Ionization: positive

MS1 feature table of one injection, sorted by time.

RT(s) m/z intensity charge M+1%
237 216.086 2.3e3 - -
237 761.584 1.1e4 - -
237 257.975 4.6e3 - -
237 606.134 4.1e3 - -
237 412.777 4.6e3 2 58
237 607.377 3.4e3 - -
237 607.122 3.1e3 - -
237 411.764 2.4e3 - -
238 617.140 4.4e3 - -
238 618.383 4.3e3 - -
238 785.587 3.6e3 - -
238 199.188 5.0e3 - -
238 616.891 3.6e3 - -
238 618.129 3.1e3 - -
238 279.092 8.2e3 - -
238 628.149 4.9e3 - -
238 629.382 4.1e3 - -
238 628.397 3.8e3 - -
238 629.133 3.6e3 2 82
238 278.024 3.3e3 - -
238 399.263 2.3e3 - -
239 638.904 4.1e3 - -
239 515.718 2.6e3 - -
239 216.083 2.4e3 - -
239 782.562 5.4e3 1 51
239 639.152 5.1e3 2 44
239 640.393 5.0e3 - -
239 400.269 4.7e3 - -
239 640.643 3.5e3 - -
239 515.922 3.1e3 - -
239 641.640 2.6e3 - -
239 651.398 5.3e3 - -
239 524.730 4.9e3 - -
239 649.908 4.7e3 - -
239 651.151 4.5e3 2 85
239 524.930 3.2e3 - -
239 862.518 3.0e3 - -
240 650.159 6.5e3 - -
240 524.526 3.8e3 - -
240 808.579 3.5e3 1 63
240 219.899 3.4e3 - -
240 525.720 3.2e3 - -
240 860.530 3.1e3 - -
240 504.345 2.7e3 - -
240 660.917 5.9e3 2 96
240 662.156 5.6e3 2 105
240 532.541 5.5e3 - -
240 533.735 5.1e3 - -
240 875.877 3.3e3 - -
240 532.741 3.1e3 - -
240 534.727 2.6e3 - -
240 877.188 2.6e3 - -
240 662.406 6.7e3 - -
240 542.534 6.0e3 - -
240 229.139 3.1e3 - -
241 672.175 9.6e3 - -
241 542.335 8.9e3 - -
241 673.160 7.4e3 2 75
241 542.138 7.0e3 - -
241 671.927 6.6e3 2 128
241 550.350 5.0e3 - -
241 890.219 4.7e3 - -
241 541.145 4.5e3 - -
241 674.658 4.4e3 - -
241 282.903 3.5e3 - -
241 890.554 3.1e3 - -
241 891.875 2.9e3 - -
241 316.054 1.5e4 - -
241 188.919 1.2e4 - -
241 273.955 8.4e3 - -
241 231.908 8.2e3 - -
241 280.095 7.2e3 - -
241 551.145 1.1e4 - -
241 550.151 1.0e4 - -
241 683.177 1.0e4 - -
241 786.597 1.0e4 1 45
241 550.943 9.4e3 - -
241 684.420 8.5e3 - -
241 551.343 8.4e3 - -
241 682.928 8.3e3 2 93
241 549.952 7.6e3 - -
241 684.170 7.2e3 2 70
241 552.137 7.1e3 - -
241 904.898 5.4e3 - -
241 552.338 4.7e3 - -
241 278.027 3.3e3 - -
242 559.946 1.7e4 - -
242 567.761 1.6e4 - -
242 559.746 1.3e4 - -
242 558.959 1.2e4 - -
242 694.189 1.2e4 - -
242 560.151 1.2e4 - -
242 695.425 1.1e4 - -
242 559.159 1.0e4 - -
242 693.934 8.8e3 2 124
242 695.178 8.6e3 2 111
242 558.756 8.2e3 - -
242 560.346 6.6e3 - -
242 921.219 5.2e3 3 84
242 810.598 4.4e3 - -
